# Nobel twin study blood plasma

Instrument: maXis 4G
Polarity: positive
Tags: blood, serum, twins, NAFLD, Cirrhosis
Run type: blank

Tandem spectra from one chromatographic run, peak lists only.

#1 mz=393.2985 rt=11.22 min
81.069	15
82.067	13
123.045	12
123.115	10
124.998	10
126.974	10
184.042	8
184.070	40
194.106	11
220.955	9
221.153	19
242.150	10
251.059	8
251.136	10
251.243	17
264.272	23
265.273	10
277.175	12
278.084	8
301.064	19
318.176	11
326.282	10
336.222	11
346.111	9
347.125	10
349.077	14
350.429	10
351.142	16
353.283	39
354.290	12
357.164	14
359.771	14
369.285	9
377.784	11
391.223	13
393.298	100

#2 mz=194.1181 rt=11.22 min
107.050	9
109.958	9
111.044	5
116.967	7
125.969	6
135.047	13
138.068	13
155.007	6
172.995	9
189.941	4
194.119	100

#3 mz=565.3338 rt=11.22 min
81.072	8
83.051	5
117.991	6
123.041	5
124.997	7
137.136	8
139.007	6
169.085	7
171.013	7
184.076	14
217.114	6
217.927	7
225.025	7
240.965	5
243.082	7
257.884	8
261.268	8
270.969	5
296.924	5
307.158	6
333.306	8
337.058	5
360.938	7
367.179	5
369.437	10
382.352	9
396.121	7
449.210	5
508.924	5
520.833	7
525.914	6
526.350	6
537.173	7
562.147	7
563.408	5
565.333	100

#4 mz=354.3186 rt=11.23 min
75.026	5
77.007	16
79.024	3
85.101	3
93.037	9
95.017	8
97.101	3
99.064	7
99.117	3
107.051	6
113.078	10
114.081	3
115.964	3
117.073	6
127.099	4
129.073	3
131.090	13
139.148	3
147.083	9
149.102	3
163.114	3
165.097	3
230.137	3
251.272	3
293.255	2
294.276	3
295.281	7
313.293	27
314.293	13
315.297	3
331.303	100
332.307	31
333.312	3
349.313	18
350.323	3
354.319	62

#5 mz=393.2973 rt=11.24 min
95.085	6
97.064	5
99.074	8
119.946	8
137.058	8
141.091	6
141.125	8
170.991	8
183.065	7
184.072	42
195.099	11
197.226	6
221.086	5
227.103	5
231.122	8
233.140	6
250.141	10
250.253	5
262.958	12
264.272	37
272.150	6
290.897	11
296.158	6
311.076	5
349.180	8
353.290	23
353.858	3
359.288	16
364.129	5
368.293	14
373.024	5
374.907	11
391.166	7
391.242	6
393.299	100

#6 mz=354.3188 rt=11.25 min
75.028	3
77.007	12
89.044	2
93.037	2
95.017	8
99.063	6
113.079	4
117.074	10
125.132	3
129.074	3
131.091	11
147.084	7
245.231	2
295.280	6
296.259	2
296.286	2
311.272	3
313.292	30
314.295	5
331.303	100
332.306	28
333.308	3
334.307	3
336.297	2
349.313	16
350.322	2
354.319	49

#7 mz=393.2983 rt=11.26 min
77.005	4
80.946	4
83.052	8
85.105	6
89.059	9
95.087	11
113.057	8
135.003	7
137.058	7
149.022	7
164.999	5
172.991	8
179.066	9
184.077	16
184.989	11
211.041	7
215.118	7
217.932	6
218.984	7
240.158	5
263.165	6
264.267	4
266.707	6
276.792	5
348.328	4
352.154	4
353.287	6
359.772	7
360.291	9
368.177	8
368.791	7
374.310	7
391.191	7
393.301	100

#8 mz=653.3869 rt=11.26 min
85.100	13
109.105	9
148.083	6
167.008	7
181.000	7
181.159	6
219.088	8
227.086	8
235.132	10
247.104	8
291.077	7
292.829	6
301.147	6
312.891	9
323.154	6
355.214	10
365.133	8
365.168	7
369.148	9
415.140	10
416.207	9
435.314	8
471.353	7
495.789	8
518.064	7
525.421	11
545.340	7
600.745	7
600.893	8
604.399	6
618.537	8
627.327	6
632.125	7
650.893	9
651.401	7
653.392	100

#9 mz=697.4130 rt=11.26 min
86.095	14
91.061	17
99.065	14
137.058	10
143.004	25
162.065	12
179.105	10
183.060	12
184.072	38
197.075	12
203.115	20
221.119	14
237.108	12
241.088	10
266.999	12
282.827	10
324.282	11
355.067	20
359.024	11
369.192	12
375.172	10
413.187	12
421.097	11
430.415	14
463.247	13
493.826	10
506.189	15
518.261	12
585.293	11
626.326	14
635.349	13
637.351	14
693.580	13
695.328	15
695.533	26
697.407	100

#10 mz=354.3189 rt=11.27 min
75.026	13
77.007	13
85.049	2
89.044	2
95.017	16
97.048	4
99.062	5
107.052	7
113.079	7
113.136	3
117.074	18
118.077	4
120.012	3
123.080	3
127.093	4
131.088	16
135.084	5
137.055	3
137.083	2
139.146	5
145.102	4
147.085	17
167.112	6
183.159	3
191.146	3
229.201	3
230.146	4
313.293	36
313.345	3
314.297	4
321.279	3
331.300	100
332.302	29
333.311	7
349.314	17
354.317	68

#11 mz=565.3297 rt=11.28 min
95.084	14
124.048	14
167.067	17
181.082	17
183.988	11
184.082	11
195.099	17
211.097	16
216.106	14
233.011	13
233.067	16
254.165	19
262.933	14
279.062	20
280.153	16
301.126	12
301.926	12
311.150	14
327.193	12
377.153	16
390.232	14
393.294	12
393.793	12
403.799	22
470.005	17
496.348	11
505.797	14
515.492	11
524.403	13
524.924	19
525.916	14
545.588	15
554.484	13
554.997	21
563.321	17
565.332	100

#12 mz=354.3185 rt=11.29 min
75.027	12
77.005	17
81.073	5
85.101	4
89.042	4
93.071	3
95.016	9
101.041	4
107.055	4
113.079	5
114.083	3
117.073	13
131.089	14
135.086	10
141.113	4
143.083	3
145.111	3
147.086	11
149.098	3
165.094	3
181.090	3
188.154	3
197.080	4
206.975	3
231.213	3
252.276	4
265.117	3
295.282	6
313.294	26
314.296	8
331.303	100
332.303	29
333.309	5
334.932	3
349.310	11
354.321	54

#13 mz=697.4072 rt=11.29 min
85.101	18
120.088	17
123.040	38
123.083	20
137.056	15
174.971	13
182.090	15
184.072	35
197.074	13
213.007	12
271.110	20
283.116	13
299.112	19
323.183	14
325.147	13
329.132	16
330.062	15
341.155	13
357.162	12
362.296	13
371.099	20
436.310	13
459.280	17
503.441	12
578.484	32
630.612	15
656.286	13
669.510	17
676.467	17
693.485	15
694.270	12
694.467	13
695.348	15
695.526	15
695.784	19
697.411	100

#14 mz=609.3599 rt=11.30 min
99.081	13
114.969	12
151.149	13
175.118	12
184.073	12
185.017	10
199.095	15
204.111	14
206.122	10
227.111	9
233.009	10
242.985	9
262.032	14
264.273	11
285.012	10
293.089	9
307.212	12
311.183	10
315.104	9
337.101	11
356.067	21
383.044	10
394.304	10
405.823	11
417.850	10
425.318	16
479.751	10
493.698	10
504.111	10
505.369	10
567.566	10
572.411	10
575.289	15
575.472	12
606.369	12
609.362	100

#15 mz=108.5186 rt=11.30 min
76.002	14
86.006	16
87.004	22
88.011	15
96.010	38
97.011	16
98.015	100
106.012	23

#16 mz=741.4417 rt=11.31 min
80.954	14
81.035	11
139.113	13
153.053	14
184.075	100
207.097	12
211.000	16
239.056	12
264.268	15
266.277	16
311.125	12
337.174	16
338.873	11
379.176	16
383.166	12
401.210	13
404.205	11
417.411	19
431.206	16
431.320	15
436.310	15
472.568	16
518.553	15
534.251	11
550.440	11
600.527	18
605.500	15
634.799	12
648.659	15
655.548	12
691.183	12
738.441	11
739.317	12
739.383	19
739.503	12
741.441	79

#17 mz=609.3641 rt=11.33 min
126.027	9
135.032	14
155.993	10
165.009	10
166.109	12
196.105	12
210.083	11
211.046	9
213.093	9
227.121	12
241.032	13
271.095	11
284.107	16
297.905	9
299.298	11
305.004	9
317.133	13
365.155	10
373.361	8
374.678	10
429.092	14
431.299	22
442.284	12
457.322	9
461.305	12
470.006	9
478.329	10
513.240	11
522.339	11
523.288	12
526.158	9
560.645	9
572.245	19
575.067	11
607.293	16
609.359	100

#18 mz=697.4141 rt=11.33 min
99.050	17
121.099	11
154.019	10
163.006	16
164.967	16
165.992	22
169.018	13
184.074	25
187.073	16
197.076	14
210.979	11
224.138	14
239.058	14
263.251	14
287.892	13
296.178	12
327.142	16
345.134	11
361.271	11
367.167	16
376.143	14
397.225	10
415.151	12
471.259	18
521.207	10
521.307	13
549.868	13
559.135	10
580.304	19
608.199	10
616.047	13
625.449	14
655.121	12
675.597	13
694.468	19
697.412	100

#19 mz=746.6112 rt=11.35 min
80.949	5
165.991	7
171.110	4
172.124	6
182.920	6
184.073	100
211.068	5
211.101	6
228.093	6
236.042	6
249.840	8
279.226	6
291.160	5
317.999	5
319.216	6
351.222	6
366.065	4
369.119	6
369.166	5
382.198	4
385.241	6
388.212	7
389.154	6
395.111	7
415.186	6
434.910	5
444.229	5
475.242	5
481.373	4
578.179	5
605.551	6
624.616	6
710.086	5
730.468	5
742.467	10
743.452	21

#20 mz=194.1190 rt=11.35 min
117.966	8
119.089	14
121.103	12
135.043	23
135.115	8
136.049	11
139.079	8
149.964	9
154.954	9
169.964	20
171.958	6
194.118	100

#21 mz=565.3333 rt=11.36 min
113.077	6
152.065	10
161.097	10
175.116	9
184.028	8
185.100	8
189.004	8
195.069	13
197.075	9
205.024	11
212.055	9
221.984	9
223.101	10
227.036	8
255.111	8
267.114	10
282.278	7
307.110	9
307.158	9
322.245	9
335.182	13
337.178	7
368.194	9
378.265	8
378.770	7
389.188	9
394.140	9
402.214	9
417.208	7
419.241	7
481.850	7
482.767	7
489.116	7
547.010	10
563.291	7
565.336	100

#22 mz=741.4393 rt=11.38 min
80.946	28
133.086	37
135.083	30
139.059	47
164.083	33
176.980	33
181.083	29
184.075	100
185.041	29
194.946	30
248.204	34
278.219	33
293.167	42
297.120	34
318.136	36
323.192	48
343.008	35
402.222	30
409.295	40
411.204	39
413.324	39
420.038	29
421.811	44
436.291	35
439.806	34
464.255	33
505.416	33
540.223	31
572.184	34
575.503	36
578.037	34
599.503	81
599.580	55
601.524	33
679.579	30
739.471	41

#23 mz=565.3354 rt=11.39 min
100.042	10
104.109	16
111.043	11
111.080	13
112.075	12
163.110	14
175.086	17
195.122	10
197.079	19
208.141	11
221.111	11
222.127	11
237.026	12
237.103	12
238.970	11
263.246	11
266.833	13
282.284	13
327.333	12
347.229	15
349.205	19
359.222	12
411.200	10
453.400	15
474.740	14
487.288	11
494.265	13
497.379	15
520.962	13
524.919	13
530.301	13
562.478	11
563.254	15
563.374	15
563.456	14
565.335	100

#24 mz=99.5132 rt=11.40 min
83.998	17
88.007	31
97.011	100
98.010	30

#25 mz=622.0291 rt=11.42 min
125.992	2
205.986	1
212.973	1
215.013	2
225.930	2
226.916	2
227.926	6
228.917	1
232.916	2
243.944	2
245.937	3
246.920	2
247.932	4
267.937	3
269.940	5
274.935	4
285.953	2
289.943	5
309.948	2
315.967	1
329.956	1
333.949	2
351.962	2
371.971	2
391.312	2
393.969	2
413.983	1
426.322	1
455.982	3
475.996	4
540.006	10
553.346	2
558.009	3
559.009	1
619.394	1
622.029	100

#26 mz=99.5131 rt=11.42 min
79.000	7
83.997	4
84.994	9
88.005	14
89.007	8
93.002	10
97.010	100
98.008	45

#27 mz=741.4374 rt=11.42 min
124.999	7
126.051	7
139.051	8
168.069	7
184.075	62
223.959	9
231.028	7
238.936	9
242.907	7
245.035	9
264.270	17
276.207	8
282.286	8
287.106	8
305.243	7
310.309	8
313.279	11
321.079	7
326.169	10
340.302	8
351.184	9
381.235	13
411.284	9
433.302	12
439.216	9
535.252	10
573.501	10
575.515	12
599.512	8
601.521	8
627.162	15
629.896	7
701.838	7
722.980	8
724.327	8
741.438	100

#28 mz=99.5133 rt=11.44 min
80.940	7
88.006	36
88.051	7
89.008	17
90.028	7
97.011	100
97.072	11
97.953	5
98.007	37

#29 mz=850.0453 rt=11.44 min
88.050	4
97.068	4
136.068	6
145.102	4
173.993	5
175.988	9
184.074	29
201.056	5
228.117	5
231.016	4
231.922	5
236.964	4
247.008	4
250.912	4
286.004	4
295.145	7
319.921	4
355.065	4
356.071	4
359.784	5
371.036	7
437.172	4
446.307	4
453.933	4
461.196	4
473.157	5
524.408	5
637.723	4
652.957	4
675.978	12
790.232	4
798.877	4
807.999	100
808.605	4
808.997	12
850.053	7

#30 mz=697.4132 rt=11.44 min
99.043	10
111.081	13
116.920	11
179.013	10
194.975	13
200.900	10
210.004	9
223.064	15
228.091	16
253.098	16
267.285	10
268.135	12
269.845	11
272.955	13
280.137	11
281.174	9
287.033	9
307.085	16
318.219	9
322.810	10
340.185	11
357.193	10
358.824	13
365.147	11
365.199	10
367.179	9
369.146	13
374.074	10
437.130	9
439.187	13
625.987	13
631.420	10
661.379	11
693.616	14
694.602	18
697.415	100

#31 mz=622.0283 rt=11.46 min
123.998	1
125.991	2
153.001	2
180.099	1
210.920	2
227.926	3
228.907	2
245.934	3
246.925	3
248.927	1
253.106	1
254.924	2
267.944	2
269.940	2
270.004	1
274.935	3
287.940	3
289.941	2
290.924	2
309.956	2
330.956	1
331.957	3
351.957	2
355.043	1
391.789	2
393.969	4
413.974	1
455.980	2
477.989	2
479.994	2
498.977	1
540.006	11
558.016	2
585.431	1
619.398	2
622.029	100

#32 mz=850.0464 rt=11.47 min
97.103	7
137.060	7
153.092	8
175.989	6
184.073	40
186.071	8
228.911	7
231.911	7
233.112	6
247.930	6
269.159	7
276.975	6
283.990	6
299.924	7
304.915	7
352.155	7
359.980	7
370.005	7
389.999	9
409.237	7
445.325	8
451.265	7
451.960	10
459.226	8
477.228	7
478.338	8
482.763	8
491.772	6
501.255	6
675.978	23
802.475	7
808.004	100
809.007	28
839.451	7
848.531	9
850.038	17

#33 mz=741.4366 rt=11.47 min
133.101	6
173.013	9
180.070	8
184.075	48
188.016	6
199.988	7
204.079	6
235.913	7
245.081	6
263.002	6
265.277	9
311.140	8
318.155	9
325.154	6
343.005	10
356.247	8
359.032	8
365.155	8
367.336	6
399.130	7
404.305	9
413.780	7
421.860	6
432.213	13
434.820	8
485.155	7
533.217	7
579.408	7
606.165	6
660.171	9
664.481	8
684.791	7
702.156	10
723.038	9
738.456	7
741.434	100

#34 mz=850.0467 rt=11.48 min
109.103	4
111.020	5
124.045	3
128.086	5
147.948	3
184.075	27
191.069	3
218.021	4
223.102	3
227.959	3
241.161	4
246.922	4
269.152	4
317.951	5
337.181	4
413.168	5
471.960	4
472.216	6
476.157	5
478.360	4
501.702	4
509.586	4
519.187	4
563.960	5
616.068	4
650.416	4
676.989	4
745.422	4
762.738	4
787.310	6
807.998	100
808.945	4
809.014	21
810.031	5
834.580	4
850.047	16

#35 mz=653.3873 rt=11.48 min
80.949	11
118.086	12
132.986	10
139.037	12
141.052	13
153.003	14
187.020	13
191.974	15
225.885	12
244.043	14
269.226	10
271.151	10
272.057	14
279.860	10
285.015	12
309.122	13
313.152	13
327.181	12
339.142	11
370.146	11
388.378	15
402.921	12
433.822	13
444.889	17
445.001	14
534.164	11
538.656	13
539.706	11
588.214	11
593.814	12
600.827	12
650.354	15
650.439	24
650.498	13
651.418	12
653.385	100

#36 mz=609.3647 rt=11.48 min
75.027	10
85.101	8
113.062	6
137.061	8
149.046	6
158.109	6
197.081	8
223.062	11
227.897	6
255.115	5
258.008	6
276.070	6
299.067	13
311.009	7
313.159	8
351.201	5
353.144	5
355.066	6
358.168	8
359.154	14
371.107	9
372.816	7
422.267	6
423.156	7
432.793	9
433.274	9
455.032	8
459.410	8
491.240	7
506.360	6
532.447	9
549.698	6
601.293	7
607.307	8
607.397	9
609.358	100

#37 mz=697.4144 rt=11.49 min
84.042	8
102.071	15
111.082	12
123.115	10
135.119	7
169.102	12
179.002	17
181.124	7
183.141	8
184.008	7
217.197	10
223.096	7
229.000	7
255.001	8
260.843	9
265.105	13
267.124	14
281.856	12
282.059	9
285.014	11
303.160	11
310.132	10
323.150	8
355.165	9
360.320	7
364.126	7
367.129	9
415.080	8
434.308	8
435.305	9
463.301	8
622.368	10
623.962	10
655.892	11
677.617	8
697.411	100

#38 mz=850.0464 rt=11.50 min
123.081	4
138.029	3
184.074	13
212.094	3
212.845	4
227.925	3
237.945	4
243.021	4
245.936	3
246.918	6
247.932	3
248.915	4
253.098	4
268.981	4
284.916	3
292.905	3
319.935	3
333.129	4
344.945	4
355.093	3
397.190	3
408.839	3
434.228	3
516.970	4
581.974	4
614.752	4
647.358	3
655.975	5
677.973	3
686.395	3
765.968	4
808.002	100
808.213	3
809.004	21
810.004	5
850.056	11

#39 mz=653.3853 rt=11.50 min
83.087	9
107.089	9
155.022	10
155.124	9
162.945	8
177.087	6
189.112	7
203.149	6
209.061	8
217.015	7
223.094	11
237.111	7
249.110	8
251.126	7
273.128	9
281.107	8
294.140	7
309.317	6
313.146	7
325.135	8
333.029	8
366.139	8
368.099	7
373.178	9
380.190	8
393.192	7
398.224	9
453.781	8
462.301	7
486.274	10
494.256	7
520.266	9
596.612	7
601.250	6
650.449	11
653.385	100

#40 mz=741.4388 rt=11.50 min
95.087	19
102.950	13
122.066	8
123.041	7
123.081	8
138.060	7
144.065	19
165.055	10
183.097	9
184.075	45
186.081	7
196.984	6
205.045	8
222.112	7
239.125	11
256.991	9
269.147	8
281.112	9
299.055	8
310.213	10
330.155	7
349.155	7
386.024	8
392.200	7
400.134	9
403.191	9
407.870	7
409.255	8
413.306	7
435.811	8
437.301	9
458.123	8
467.097	7
649.207	7
739.417	10
741.438	100
